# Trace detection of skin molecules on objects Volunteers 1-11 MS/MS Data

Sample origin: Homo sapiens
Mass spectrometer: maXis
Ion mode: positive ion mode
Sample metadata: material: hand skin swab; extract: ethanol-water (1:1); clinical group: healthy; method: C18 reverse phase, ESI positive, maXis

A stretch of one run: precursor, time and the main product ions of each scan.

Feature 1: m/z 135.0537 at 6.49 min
[74.9566]=5 [115.0424]=2 [117.9576]=6 [123.8951]=5 [135.0549]=100

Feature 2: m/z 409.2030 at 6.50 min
[95.0865]=100 [195.8904]=58 [201.8954]=53 [213.1107]=62 [247.2633]=56 [274.1589]=86 [274.2011]=64 [285.1742]=84 [330.8438]=55 [339.2276]=55 [347.1453]=69 [407.0265]=66 [407.3275]=62 [409.2083]=75

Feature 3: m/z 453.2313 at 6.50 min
[109.0534]=34 [109.0991]=31 [137.0560]=37 [161.1116]=31 [195.0589]=31 [246.9507]=37 [318.1864]=32 [361.1653]=34 [373.1926]=36 [402.2651]=32 [402.7548]=36 [411.1475]=46 [451.3138]=32 [453.2308]=100

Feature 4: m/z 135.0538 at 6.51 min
[122.0467]=11 [135.0527]=100

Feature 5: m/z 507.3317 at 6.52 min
[236.1386]=10 [266.2017]=11 [307.2169]=10 [333.2390]=11 [383.1706]=9 [395.2989]=10 [422.7925]=9 [468.2889]=11 [469.3094]=11 [471.1726]=11 [475.7469]=9 [476.2328]=10 [489.3162]=12 [507.3283]=100

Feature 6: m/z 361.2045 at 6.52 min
[89.0642]=27 [132.0978]=24 [234.0771]=21 [245.1191]=17 [246.1166]=16 [249.1524]=18 [281.2448]=100 [282.2454]=29 [301.1640]=26 [319.2228]=17 [341.2302]=18 [343.1691]=27 [344.1498]=15 [359.2322]=29

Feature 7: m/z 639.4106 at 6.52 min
[146.0946]=18 [155.0750]=14 [271.1583]=15 [273.1913]=18 [303.2107]=13 [307.1960]=15 [352.2961]=14 [361.1951]=14 [369.4019]=16 [490.8573]=13 [632.1292]=18 [634.2912]=14 [636.9086]=18 [639.4056]=100

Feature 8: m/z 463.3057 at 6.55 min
[133.9904]=7 [237.1145]=8 [249.1399]=7 [253.1870]=8 [277.9919]=7 [313.1999]=7 [343.2108]=7 [349.1794]=15 [361.1841]=7 [362.2732]=7 [379.1860]=13 [433.8151]=7 [446.7097]=7 [463.2993]=100

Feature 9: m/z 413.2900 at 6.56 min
[85.1001]=6 [201.1613]=8 [210.1854]=5 [239.0881]=5 [287.9787]=6 [297.2047]=5 [314.1336]=5 [336.0553]=6 [346.2379]=7 [346.2860]=5 [373.1387]=5 [376.3612]=6 [411.3316]=15 [413.2866]=100

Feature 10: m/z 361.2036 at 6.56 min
[180.9918]=19 [196.0629]=21 [206.0395]=20 [223.2035]=19 [226.2177]=26 [226.9512]=16 [249.1966]=20 [254.2421]=17 [266.8741]=16 [277.9026]=22 [280.8779]=17 [281.2437]=100 [282.2528]=59 [358.7352]=17

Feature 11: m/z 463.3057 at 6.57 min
[124.0811]=14 [127.1325]=14 [233.0621]=12 [263.1572]=13 [266.1338]=12 [343.1878]=12 [349.1758]=29 [373.2194]=12 [379.1879]=37 [397.1658]=19 [402.1937]=13 [439.6927]=13 [461.2805]=14 [463.3036]=100

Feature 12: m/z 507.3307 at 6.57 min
[215.1275]=11 [218.1161]=8 [232.1157]=8 [242.8422]=8 [309.2692]=8 [311.1234]=8 [352.2703]=10 [374.3883]=9 [417.2210]=9 [423.1855]=9 [431.4038]=8 [447.4628]=9 [501.8375]=9 [507.3308]=100

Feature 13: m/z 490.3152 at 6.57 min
[85.1020]=9 [117.0878]=13 [133.0864]=15 [177.1179]=14 [315.2167]=9 [329.2395]=8 [355.2404]=9 [377.0985]=9 [378.1575]=10 [395.2376]=17 [479.3329]=12 [487.3565]=9 [488.3712]=9 [490.3109]=100

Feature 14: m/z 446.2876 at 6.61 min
[89.0703]=5 [102.0680]=6 [111.0795]=6 [133.0878]=11 [133.9837]=6 [142.9983]=5 [169.2137]=5 [210.1193]=6 [221.1434]=7 [247.9958]=5 [254.1345]=6 [333.1960]=5 [349.1865]=5 [446.2851]=100

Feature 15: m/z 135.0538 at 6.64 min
[97.9905]=25 [107.0647]=26 [135.0521]=100

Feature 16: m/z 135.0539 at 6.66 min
[95.3661]=21 [135.0543]=100

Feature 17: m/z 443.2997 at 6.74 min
[125.0134]=6 [182.9746]=5 [245.1538]=6 [329.1783]=6 [329.2541]=5 [351.1441]=8 [364.1272]=5 [370.3304]=7 [377.1838]=6 [385.2892]=12 [438.2928]=6 [440.2979]=6 [441.2875]=6 [443.2996]=100

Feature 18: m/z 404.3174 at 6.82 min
[89.0624]=3 [127.1416]=2 [239.1482]=5 [290.1803]=2 [307.6708]=3 [324.6869]=3 [325.2695]=12 [325.3044]=6 [326.2743]=4 [355.8820]=3 [357.1212]=3 [357.2378]=3 [362.2019]=3 [404.3150]=100

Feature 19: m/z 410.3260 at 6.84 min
[86.1049]=11 [98.9812]=15 [101.0598]=13 [133.0874]=12 [134.0919]=14 [135.0960]=11 [169.1982]=13 [293.1728]=15 [295.1923]=14 [297.2435]=18 [298.2379]=15 [359.7344]=13 [408.4042]=16 [410.3216]=100

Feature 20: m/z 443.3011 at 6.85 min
[166.0925]=86 [186.9644]=74 [219.1221]=84 [249.1529]=76 [255.2359]=78 [277.1044]=83 [295.1991]=84 [311.1202]=81 [317.2401]=71 [331.2240]=72 [342.9708]=72 [351.1964]=100 [356.2461]=84 [404.1988]=97

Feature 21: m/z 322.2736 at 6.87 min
[89.0587]=81 [105.0696]=79 [119.8379]=59 [124.0524]=79 [170.1490]=100 [227.7912]=67 [270.0582]=59 [292.1556]=50 [319.6571]=40 [320.2793]=57

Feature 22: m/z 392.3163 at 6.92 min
[167.0343]=26 [195.1115]=27 [231.0592]=34 [232.0125]=17 [279.2302]=34 [292.2502]=28 [322.2790]=30 [349.1860]=19 [353.3459]=21 [363.1710]=24 [376.9013]=19 [388.8248]=17 [390.3204]=20 [392.3169]=100

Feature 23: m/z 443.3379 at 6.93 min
[148.9839]=29 [196.1658]=36 [254.2431]=31 [276.1447]=36 [281.2378]=28 [287.9954]=29 [308.2357]=30 [329.1995]=29 [367.2568]=28 [379.1790]=35 [421.1899]=71 [423.2589]=28 [440.0135]=34 [443.3390]=100

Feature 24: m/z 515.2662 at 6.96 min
[111.1131]=9 [133.0851]=10 [155.1001]=10 [191.9163]=9 [200.1726]=9 [227.0862]=9 [239.1529]=9 [257.0248]=9 [368.3217]=8 [435.3683]=8 [477.2803]=11 [513.3494]=9 [513.4664]=10 [515.2601]=100

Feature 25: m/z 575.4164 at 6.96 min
[111.1152]=11 [155.1447]=10 [191.1044]=10 [317.2153]=10 [399.1747]=13 [403.2877]=9 [409.2004]=12 [427.2092]=10 [466.2176]=9 [485.8521]=9 [515.2559]=15 [516.2614]=9 [564.8655]=12 [575.4113]=100

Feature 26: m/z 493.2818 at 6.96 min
[130.1123]=10 [281.1750]=9 [359.3159]=9 [389.1903]=9 [408.2288]=12 [409.2004]=9 [413.3232]=100 [413.3853]=9 [414.3267]=43 [415.3305]=15 [427.2027]=14 [434.4167]=10 [462.0143]=9 [468.2295]=9

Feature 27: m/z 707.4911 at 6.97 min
[135.0101]=9 [255.2201]=10 [309.7781]=8 [392.3473]=9 [406.3249]=8 [465.2218]=9 [503.1577]=8 [553.4094]=8 [662.1513]=9 [665.3795]=8 [674.4084]=8 [705.0569]=10 [705.4583]=10 [707.4904]=100

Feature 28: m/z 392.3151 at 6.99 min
[111.0796]=29 [133.0897]=21 [195.1452]=32 [247.8174]=26 [250.1806]=14 [267.1604]=24 [349.1778]=23 [350.9841]=21 [353.2967]=22 [372.0910]=18 [375.2359]=27 [390.2151]=20 [390.3526]=20 [392.3185]=100

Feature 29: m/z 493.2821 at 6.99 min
[163.0386]=10 [263.1349]=9 [264.1393]=9 [265.1487]=9 [279.2141]=10 [288.9350]=9 [411.3800]=9 [413.3241]=100 [414.3248]=17 [446.5173]=9 [460.3018]=11 [489.8180]=9 [490.8142]=9 [493.2774]=9

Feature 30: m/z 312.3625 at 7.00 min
[119.0966]=5 [121.0974]=12 [155.1695]=14 [184.2252]=11 [205.0048]=11 [226.8107]=4 [239.1837]=15 [252.9123]=9 [273.1787]=12 [293.1729]=6 [304.1819]=9 [310.1318]=10 [312.3626]=100

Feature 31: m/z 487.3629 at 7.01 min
[190.9502]=13 [281.0880]=18 [282.2830]=12 [290.9293]=14 [305.1639]=14 [305.9183]=14 [313.1967]=12 [385.8620]=15 [397.1956]=16 [427.2745]=18 [449.2653]=12 [453.2949]=14 [483.3779]=13 [487.3628]=100

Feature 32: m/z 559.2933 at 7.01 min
[133.0813]=13 [177.0534]=6 [220.9392]=7 [245.1131]=8 [285.2849]=8 [288.9143]=10 [347.2600]=10 [364.2636]=7 [395.2755]=6 [515.2630]=7 [538.6536]=8 [542.2831]=10 [553.2217]=7 [559.2900]=100

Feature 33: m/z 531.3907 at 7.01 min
[122.0908]=11 [205.0586]=11 [222.0017]=11 [270.3292]=12 [271.1474]=13 [286.2802]=12 [293.1794]=12 [311.2848]=13 [358.1515]=12 [452.3733]=12 [500.1859]=14 [507.3505]=12 [529.3727]=54 [531.3863]=100

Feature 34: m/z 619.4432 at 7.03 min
[188.1027]=8 [243.1523]=7 [298.1620]=7 [343.2541]=7 [380.3094]=7 [381.8679]=7 [517.2177]=6 [541.4504]=7 [607.9581]=8 [616.7974]=10 [617.1136]=7 [617.1481]=6 [617.3842]=7 [619.4402]=100

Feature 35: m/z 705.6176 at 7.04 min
[146.0923]=3 [228.9871]=3 [274.0139]=3 [348.2800]=7 [378.2881]=3 [378.8927]=4 [380.1946]=3 [380.3124]=100 [381.3173]=26 [382.3134]=6 [673.4783]=3 [688.3990]=4 [702.6870]=3 [703.1721]=3

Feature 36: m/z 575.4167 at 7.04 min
[249.1401]=5 [249.1741]=5 [250.1736]=5 [250.2211]=6 [276.1581]=7 [283.1758]=6 [283.2729]=5 [315.2202]=5 [385.2996]=5 [393.2022]=9 [420.7016]=5 [515.2746]=5 [564.1230]=7 [575.4119]=100

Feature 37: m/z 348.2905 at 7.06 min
[89.0620]=83 [95.0847]=63 [113.0630]=64 [113.1349]=100 [151.0925]=92 [250.9395]=61 [267.1638]=71 [273.8861]=58 [285.1713]=83 [303.3120]=68 [304.8171]=61 [304.9074]=58 [305.1819]=64 [321.3878]=76

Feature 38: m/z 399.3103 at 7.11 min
[147.1160]=7 [228.1996]=9 [241.8579]=4 [243.1340]=6 [263.0640]=9 [263.7257]=8 [278.1782]=5 [291.0857]=6 [311.3203]=3 [312.2404]=4 [346.1606]=7 [397.1921]=6 [397.2674]=6 [399.3082]=100

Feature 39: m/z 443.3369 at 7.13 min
[111.0586]=9 [177.1621]=8 [186.9535]=8 [223.1057]=9 [254.2423]=11 [347.2863]=7 [370.4087]=8 [394.2682]=8 [396.2730]=9 [403.1779]=7 [415.3021]=7 [434.2924]=8 [441.2362]=7 [443.3353]=100

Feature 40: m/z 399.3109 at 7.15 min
[108.0794]=11 [149.0155]=10 [253.1872]=7 [258.1066]=12 [324.8801]=8 [335.3957]=7 [359.1948]=9 [365.0383]=9 [375.3394]=9 [382.2488]=9 [396.1379]=9 [397.2073]=16 [397.2834]=9 [399.3064]=100

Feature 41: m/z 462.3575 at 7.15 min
[103.0588]=10 [173.0877]=12 [194.0823]=8 [223.0253]=8 [299.2448]=9 [345.2467]=11 [393.7782]=8 [408.8500]=9 [460.2951]=10 [460.3105]=10 [460.3779]=9 [460.8086]=10 [460.8248]=9 [462.3543]=100

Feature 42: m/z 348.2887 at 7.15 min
[81.0740]=62 [111.1213]=93 [128.1076]=75 [129.0548]=100 [133.0941]=55 [138.0940]=84 [165.1402]=96 [177.9835]=31 [277.1670]=84 [302.1176]=69 [322.3042]=45 [333.3046]=55

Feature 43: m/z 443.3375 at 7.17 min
[90.9758]=11 [237.0719]=13 [306.2802]=11 [306.8688]=10 [307.1789]=16 [307.2884]=12 [313.2108]=16 [344.2387]=13 [361.2711]=11 [363.2585]=14 [398.1952]=12 [441.2268]=19 [441.3170]=35 [443.3347]=100

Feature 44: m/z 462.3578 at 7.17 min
[157.0878]=14 [177.1143]=11 [223.0610]=10 [297.2459]=9 [353.2491]=10 [355.0606]=10 [380.3227]=10 [416.2629]=20 [416.7700]=10 [432.7102]=12 [458.9027]=9 [460.3005]=34 [460.7928]=20 [462.3536]=100

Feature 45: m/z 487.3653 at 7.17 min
[85.0983]=10 [133.0873]=8 [141.1728]=8 [151.1084]=9 [171.0606]=7 [197.0500]=10 [224.7663]=8 [378.3239]=9 [387.7905]=10 [443.8270]=11 [456.2522]=8 [485.1156]=16 [485.3170]=7 [487.3591]=100

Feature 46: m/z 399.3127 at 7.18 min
[107.0721]=23 [142.9388]=16 [172.1705]=14 [222.8679]=13 [267.0886]=13 [267.1569]=11 [269.7900]=11 [323.7842]=12 [352.3189]=18 [369.8650]=12 [396.3162]=12 [397.1971]=23 [397.2670]=12 [399.3071]=100

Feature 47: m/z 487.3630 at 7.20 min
[182.1927]=12 [266.1569]=13 [287.2202]=12 [288.9215]=12 [321.1131]=9 [321.1488]=12 [378.3243]=12 [392.8440]=12 [471.3420]=12 [473.3779]=11 [484.9802]=12 [485.1010]=23 [485.2036]=16 [487.3592]=100

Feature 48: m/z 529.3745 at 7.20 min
[109.1034]=9 [226.9454]=9 [288.1512]=11 [329.1896]=26 [329.2327]=10 [404.9510]=12 [460.2919]=10 [494.8011]=10 [498.1913]=9 [526.3397]=20 [526.8351]=40 [527.3368]=20 [527.8594]=14 [529.3686]=100

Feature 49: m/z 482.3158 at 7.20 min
[76.0384]=16 [133.0851]=13 [170.9542]=13 [171.0842]=15 [229.0717]=15 [236.0963]=14 [373.2287]=21 [381.3206]=14 [410.3963]=15 [418.2296]=17 [443.3332]=16 [471.3075]=14 [480.3443]=13 [482.3137]=100

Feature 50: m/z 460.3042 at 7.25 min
[111.0396]=14 [135.0608]=13 [261.1316]=13 [284.1338]=12 [297.0777]=12 [315.2307]=13 [330.7025]=11 [351.7030]=12 [383.3096]=17 [419.2057]=11 [429.2788]=13 [449.3115]=11 [458.3600]=12 [460.2993]=100

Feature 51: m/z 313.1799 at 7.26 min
[83.0613]=8 [107.9698]=7 [114.1333]=12 [149.0641]=10 [167.1450]=8 [181.1550]=9 [203.0642]=10 [239.1250]=10 [273.1784]=8 [307.0012]=11 [311.1638]=11 [311.1936]=9 [311.2554]=14 [313.1772]=100

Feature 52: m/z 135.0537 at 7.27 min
[124.5423]=53 [135.0538]=100

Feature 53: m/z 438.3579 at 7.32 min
[89.0549]=2 [109.1012]=3 [113.1369]=3 [180.0860]=2 [194.2321]=3 [223.0492]=3 [235.0370]=2 [243.1462]=3 [291.8427]=2 [293.1796]=3 [332.3760]=3 [356.1747]=2 [392.3039]=3 [438.3557]=100

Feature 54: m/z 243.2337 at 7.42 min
[81.0722]=50 [89.0643]=54 [174.9400]=39 [219.0484]=25 [235.0277]=32 [243.2368]=100

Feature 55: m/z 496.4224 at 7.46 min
[89.0592]=100 [135.0517]=69 [151.1060]=83 [158.9605]=81 [271.1574]=75 [271.2032]=76 [283.1761]=76 [292.7847]=75 [306.2839]=86 [396.3362]=81 [399.2835]=73 [416.3240]=69 [457.3109]=85 [494.2657]=75

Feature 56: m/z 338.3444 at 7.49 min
[109.1012]=44 [125.0912]=52 [135.0032]=44 [165.1618]=46 [179.1770]=30 [225.9039]=39 [247.2415]=89 [281.1783]=55 [299.1969]=34 [301.2888]=32 [303.2979]=38 [305.2858]=32 [321.3233]=54 [338.3411]=100

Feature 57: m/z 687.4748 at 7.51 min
[247.1449]=34 [287.1900]=23 [325.2714]=67 [362.9294]=28 [380.3737]=27 [425.2879]=25 [511.0540]=32 [519.1292]=24 [537.2753]=24 [573.6923]=24 [633.3916]=23 [650.8655]=26 [683.9199]=28 [687.4654]=100

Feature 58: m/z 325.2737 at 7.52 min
[159.0183]=7 [179.9207]=6 [184.8628]=2 [237.0385]=5 [268.1692]=10 [270.8105]=8 [273.1787]=5 [285.2853]=9 [286.2805]=10 [290.7330]=5 [300.9231]=7 [325.2711]=100

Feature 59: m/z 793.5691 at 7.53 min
[99.0822]=9 [102.0680]=8 [139.1151]=8 [155.1001]=9 [306.1693]=9 [406.3329]=12 [425.2876]=8 [540.7797]=10 [673.4896]=8 [770.7644]=9 [791.1788]=8 [791.5143]=22 [791.9565]=10 [793.5683]=100

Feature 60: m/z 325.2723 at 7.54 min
[121.0359]=6 [128.0288]=9 [149.1271]=10 [169.9127]=8 [201.7794]=8 [246.2352]=9 [253.8774]=8 [281.0345]=2 [285.3184]=4 [293.0634]=5 [303.0031]=4 [303.1368]=8 [303.8206]=3 [325.2727]=100

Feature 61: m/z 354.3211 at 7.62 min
[97.0515]=31 [98.0888]=33 [103.0568]=37 [111.0606]=34 [131.0872]=31 [141.1089]=32 [288.9143]=36 [289.2897]=31 [295.2809]=37 [313.1896]=35 [331.3048]=100 [337.1682]=37 [352.3076]=32 [354.3189]=66

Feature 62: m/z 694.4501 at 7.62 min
[290.1631]=18 [298.1724]=21 [305.1882]=20 [307.1614]=17 [311.2935]=19 [330.8980]=17 [359.2175]=18 [619.3142]=19 [681.4244]=24 [690.3992]=21 [691.4926]=50 [691.9835]=32 [692.5026]=32 [694.4404]=100

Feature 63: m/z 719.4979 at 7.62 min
[117.0886]=11 [128.9532]=11 [214.9350]=13 [307.2556]=12 [316.1921]=13 [359.3080]=13 [649.4736]=10 [715.4709]=10 [716.3284]=16 [716.4573]=73 [716.9655]=28 [717.1004]=13 [717.4583]=29 [719.4916]=100

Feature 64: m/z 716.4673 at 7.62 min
[369.3007]=65 [385.2645]=79 [446.8951]=67 [449.2105]=67 [610.9385]=63 [637.3710]=75 [646.4591]=63 [690.4410]=81 [691.1048]=65 [696.4377]=81 [705.3837]=100 [706.4617]=65 [714.4874]=67 [714.5685]=65

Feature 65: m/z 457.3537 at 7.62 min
[189.0778]=61 [214.1222]=93 [219.0807]=69 [275.0454]=78 [283.2596]=61 [289.1612]=76 [336.1720]=85 [347.1340]=69 [347.2600]=76 [374.7039]=68 [376.3381]=75 [455.2402]=100 [455.3341]=61 [457.3469]=97

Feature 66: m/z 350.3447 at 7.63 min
[90.9758]=34 [158.9629]=26 [179.0651]=36 [223.2095]=46 [237.9148]=45 [253.0765]=42 [293.1044]=21 [307.1859]=33 [308.8613]=31 [325.2065]=28 [348.2578]=23 [350.3396]=100

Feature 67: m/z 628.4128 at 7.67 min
[137.1120]=11 [160.0205]=9 [175.1375]=9 [375.2011]=8 [376.4195]=10 [377.2998]=10 [384.8512]=11 [406.3289]=8 [529.2787]=8 [591.3901]=8 [615.5342]=12 [617.9066]=9 [626.4284]=10 [628.4041]=100

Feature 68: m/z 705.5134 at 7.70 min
[99.0782]=18 [211.0949]=13 [320.1231]=13 [555.3107]=15 [628.4056]=14 [633.7566]=13 [640.8712]=17 [667.4023]=14 [672.4420]=25 [672.6226]=20 [672.9349]=23 [702.4106]=14 [702.9514]=19 [705.5110]=100

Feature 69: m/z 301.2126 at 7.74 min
[96.0860]=32 [97.0300]=36 [104.0811]=23 [109.1012]=24 [122.1128]=23 [203.0359]=17 [276.2706]=15 [301.2109]=100

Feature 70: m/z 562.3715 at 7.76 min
[288.9193]=8 [302.2219]=7 [319.2343]=8 [362.9319]=9 [391.1942]=10 [438.2600]=7 [439.7602]=10 [548.6664]=7 [559.1844]=7 [559.4197]=51 [559.4996]=8 [559.8807]=9 [560.4141]=32 [562.3663]=100

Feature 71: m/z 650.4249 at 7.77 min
[215.1279]=8 [249.1500]=8 [265.1651]=8 [378.3284]=9 [378.8857]=8 [465.7929]=10 [505.2838]=8 [573.0589]=10 [631.3660]=11 [631.7059]=9 [647.4711]=33 [647.9390]=8 [648.4734]=21 [650.4163]=100

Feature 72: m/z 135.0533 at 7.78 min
[115.9616]=20 [116.9618]=8 [117.9578]=18 [125.9603]=22 [135.0529]=100

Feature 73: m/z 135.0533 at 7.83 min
[119.0620]=26 [135.0527]=100

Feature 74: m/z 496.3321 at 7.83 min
[156.9834]=9 [226.9517]=8 [235.0068]=8 [247.2575]=8 [254.1444]=8 [269.2616]=9 [277.1611]=9 [300.2337]=10 [374.2083]=8 [485.3312]=17 [485.8494]=11 [486.3570]=10 [486.8352]=8 [496.3314]=100

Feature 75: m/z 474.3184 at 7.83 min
[99.1159]=13 [141.1707]=13 [144.0779]=17 [184.0391]=13 [360.3242]=17 [361.3353]=14 [397.3245]=12 [406.3308]=44 [457.3627]=12 [471.8564]=14 [472.3206]=20 [472.3580]=26 [472.3893]=13 [474.3139]=100

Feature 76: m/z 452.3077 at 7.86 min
[141.1208]=61 [166.0873]=81 [173.8500]=70 [214.8504]=77 [239.1465]=77 [265.1549]=81 [329.1818]=70 [340.1622]=88 [342.2526]=70 [358.2118]=47 [386.9801]=61 [439.6510]=56 [449.3454]=54 [450.3237]=100

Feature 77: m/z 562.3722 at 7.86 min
[364.2333]=29 [406.3485]=22 [425.8820]=23 [483.2686]=22 [496.3280]=26 [531.3347]=27 [544.3044]=22 [551.8987]=22 [559.1371]=42 [559.4168]=100 [559.4627]=32 [559.8845]=43 [560.1299]=53 [560.4199]=62

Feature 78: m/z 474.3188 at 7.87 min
[89.0587]=13 [90.9777]=13 [133.0874]=13 [135.1049]=15 [226.9513]=15 [324.2498]=15 [357.0047]=15 [360.3290]=18 [406.3293]=71 [407.3360]=16 [453.3598]=14 [471.3718]=29 [472.3702]=58 [474.3177]=100

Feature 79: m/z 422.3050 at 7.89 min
[91.0176]=21 [99.1158]=24 [217.0338]=20 [311.1166]=20 [313.1969]=26 [341.2621]=21 [351.3566]=25 [377.3035]=19 [378.2932]=23 [387.2621]=20 [406.4130]=24 [420.2289]=28 [420.7999]=21 [422.2998]=100

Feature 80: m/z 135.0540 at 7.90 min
[117.9642]=28 [121.0888]=40 [135.0542]=100

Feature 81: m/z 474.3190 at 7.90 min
[89.0607]=22 [241.1534]=22 [305.1506]=22 [351.1930]=24 [360.3315]=31 [405.8363]=23 [406.3271]=61 [406.3787]=26 [407.3405]=46 [408.3419]=22 [435.2840]=22 [442.7097]=23 [472.3647]=35 [474.3152]=100

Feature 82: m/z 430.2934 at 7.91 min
[84.8656]=11 [90.9733]=11 [226.9530]=17 [299.8512]=9 [302.2911]=10 [309.3130]=9 [311.2854]=10 [338.3381]=10 [419.8340]=11 [427.3000]=9 [427.3397]=12 [428.3403]=28 [428.7401]=16 [430.2936]=100

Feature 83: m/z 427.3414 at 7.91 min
[133.0829]=9 [191.1046]=12 [210.1137]=15 [226.9453]=11 [312.1949]=10 [320.7998]=12 [331.2207]=18 [338.3276]=9 [387.2587]=10 [393.2109]=8 [416.9700]=11 [420.3028]=9 [425.2812]=10 [427.3405]=100

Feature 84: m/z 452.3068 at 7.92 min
[107.9657]=26 [121.1039]=27 [133.0827]=27 [151.0986]=25 [164.1527]=32 [171.0554]=36 [185.1331]=29 [252.8773]=28 [321.2126]=28 [360.3192]=31 [442.3157]=33 [450.2482]=33 [450.3167]=43 [452.3038]=100

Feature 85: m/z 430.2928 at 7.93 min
[158.9639]=26 [167.1476]=21 [172.9962]=20 [179.0066]=19 [226.9528]=33 [235.1283]=19 [321.1414]=20 [336.3266]=20 [385.1826]=18 [420.3102]=19 [427.2787]=17 [427.3385]=23 [428.3466]=21 [430.2878]=100

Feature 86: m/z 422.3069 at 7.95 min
[90.9777]=51 [123.0795]=75 [159.0281]=84 [216.9223]=58 [226.9482]=100 [250.1803]=56 [255.1627]=71 [288.9448]=58 [351.1812]=64 [357.1887]=38 [357.2263]=69 [361.3127]=55 [400.1860]=42 [420.2979]=55

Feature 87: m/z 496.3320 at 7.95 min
[151.0864]=63 [177.1117]=60 [217.1128]=32 [226.9523]=76 [263.1024]=43 [329.4055]=33 [362.9410]=57 [376.2726]=65 [419.3688]=37 [438.2260]=30 [441.3499]=30 [485.8517]=33 [494.3317]=55 [496.3286]=100

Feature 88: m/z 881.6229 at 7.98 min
[197.9835]=14 [313.2072]=15 [378.3470]=10 [379.1521]=11 [385.1707]=11 [436.1590]=10 [437.2355]=11 [468.1902]=11 [495.3359]=11 [499.2775]=10 [560.9484]=12 [771.2602]=11 [775.4692]=11 [881.6144]=100

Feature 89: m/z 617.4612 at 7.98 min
[226.9391]=5 [255.1308]=4 [277.1140]=4 [360.3203]=7 [406.3304]=6 [408.3314]=5 [421.2525]=4 [422.2940]=6 [429.8312]=4 [461.3044]=4 [586.1725]=6 [609.3908]=5 [615.4503]=7 [617.4601]=100

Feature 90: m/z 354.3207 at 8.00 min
[83.0829]=29 [127.0920]=21 [136.1167]=24 [154.0611]=22 [254.2989]=21 [268.3085]=21 [295.2762]=20 [314.2954]=25 [331.3007]=69 [332.3032]=23 [338.3521]=25 [349.3114]=24 [352.3146]=22 [354.3169]=100

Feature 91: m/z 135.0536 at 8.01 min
[117.9575]=14 [135.0526]=100
